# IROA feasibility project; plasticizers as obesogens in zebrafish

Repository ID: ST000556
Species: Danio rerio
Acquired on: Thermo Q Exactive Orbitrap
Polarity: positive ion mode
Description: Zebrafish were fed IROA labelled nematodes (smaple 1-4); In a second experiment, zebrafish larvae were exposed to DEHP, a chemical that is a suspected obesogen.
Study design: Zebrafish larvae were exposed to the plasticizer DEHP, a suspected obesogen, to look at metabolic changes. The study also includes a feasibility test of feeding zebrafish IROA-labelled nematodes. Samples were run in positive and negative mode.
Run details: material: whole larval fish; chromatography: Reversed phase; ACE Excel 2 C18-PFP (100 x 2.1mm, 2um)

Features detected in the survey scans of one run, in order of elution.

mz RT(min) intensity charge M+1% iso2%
184.985 5.63 2.5e5 - - -
90.976 5.66 1.1e5 - - -
79.520 5.72 8.8e4 - - -
126.027 5.72 5.5e4 - - -
150.014 5.73 1.4e5 1 5 -
151.035 5.77 1.7e5 1 12 -
211.002 5.83 6.1e4 - - -
247.128 5.85 7.0e4 1 10 -
83.536 5.85 6.3e4 - - -
90.976 5.86 1.2e5 - - -
311.122 5.92 7.5e4 1 18 -
83.037 5.94 5.4e4 - - -
116.070 5.96 1.3e5 - - -
180.100 5.96 5.8e4 - - -
172.956 5.96 5.2e4 - - -
244.129 5.97 6.6e4 - - -
83.037 5.97 4.7e4 - - -
88.521 5.99 7.0e4 - - -
134.045 5.99 1.3e5 - - -
224.127 6.00 5.6e4 - - -
208.047 6.04 1.7e5 - - -
210.063 6.04 4.9e4 - - -
209.054 6.04 7.3e4 - - -
202.179 6.05 2.2e5 1 13 -
79.520 6.06 9.9e4 - - -
82.022 6.06 5.1e4 - - -
157.083 6.09 1.6e5 1 9 -
138.043 6.09 2.4e5 - - -
307.043 6.09 2.3e5 1 12 6
408.149 6.09 2.2e5 1 17 -
537.167 6.09 1.7e5 1 28 6
174.534 6.09 1.7e5 2 19 -
83.536 6.09 8.1e4 - - -
271.104 6.09 7.4e4 - - -
133.049 6.09 6.6e4 - - -
315.092 6.09 4.7e4 - - -
353.039 6.10 1.1e5 1 14 -
154.021 6.10 6.8e4 - - -
163.026 6.10 2.2e5 2 14 -
314.145 6.10 6.6e4 - - -
118.050 6.10 5.4e4 - - -
77.999 6.13 5.3e4 - - -
83.022 6.14 1.0e5 - - -
79.520 6.15 7.3e4 - - -
124.076 6.15 7.7e4 - - -
82.022 6.16 5.6e4 - - -
125.060 6.17 1.8e5 1 8 -
129.536 6.17 1.2e5 - - -
183.062 6.18 1.6e5 1 9 -
143.070 6.18 7.3e4 - - -
161.081 6.18 5.0e4 - - -
83.037 6.19 5.7e4 - - -
239.102 6.21 7.2e4 1 13 -
83.037 6.21 7.1e4 - - -
131.974 6.21 6.9e4 - - -
195.110 6.22 9.2e4 - - -
156.102 6.22 9.0e4 - - -
83.536 6.22 8.7e4 - - -
90.550 6.22 5.7e4 - - -
173.129 6.22 5.2e4 - - -
306.081 6.23 1.9e5 1 12 -
364.065 6.23 5.8e4 1 14 -
85.076 6.24 8.3e4 - - -
241.155 6.25 7.1e4 - - -
84.081 6.25 8.3e4 - - -
79.520 6.26 9.4e4 - - -
77.999 6.26 7.2e4 - - -
223.565 6.26 5.3e4 - - -
131.081 6.26 2.9e5 - - -
129.066 6.26 1.0e5 - - -
164.994 6.26 8.2e4 - - -
190.993 6.26 7.8e4 - - -
87.092 6.26 6.3e4 - - -
155.080 6.27 2.3e5 - - -
125.097 6.27 2.1e5 - - -
173.103 6.27 1.2e5 - - -
85.076 6.27 1.1e5 - - -
113.069 6.27 7.9e4 - - -
131.049 6.27 4.1e5 1 11 -
194.088 6.27 3.8e5 - - -
109.074 6.27 2.3e5 - - -
91.054 6.27 9.5e4 - - -
97.029 6.27 8.2e4 - - -
256.058 6.27 7.0e4 - - -
170.100 6.27 7.0e4 - - -
75.055 6.27 6.4e4 - - -
162.002 6.27 6.2e4 - - -
76.039 6.27 5.2e4 - - -
163.997 6.27 5.1e4 - - -
137.069 6.27 1.6e5 - - -
250.038 6.27 1.4e5 - - -
337.056 6.27 6.3e4 - - -
204.042 6.27 4.9e4 - - -
121.077 6.27 4.8e4 - - -
89.507 6.28 1.2e5 - - -
77.038 6.28 1.2e5 - - -
108.536 6.28 9.8e4 - - -
108.517 6.28 6.3e4 - - -
210.050 6.28 5.7e4 - - -
79.054 6.28 4.8e4 - - -
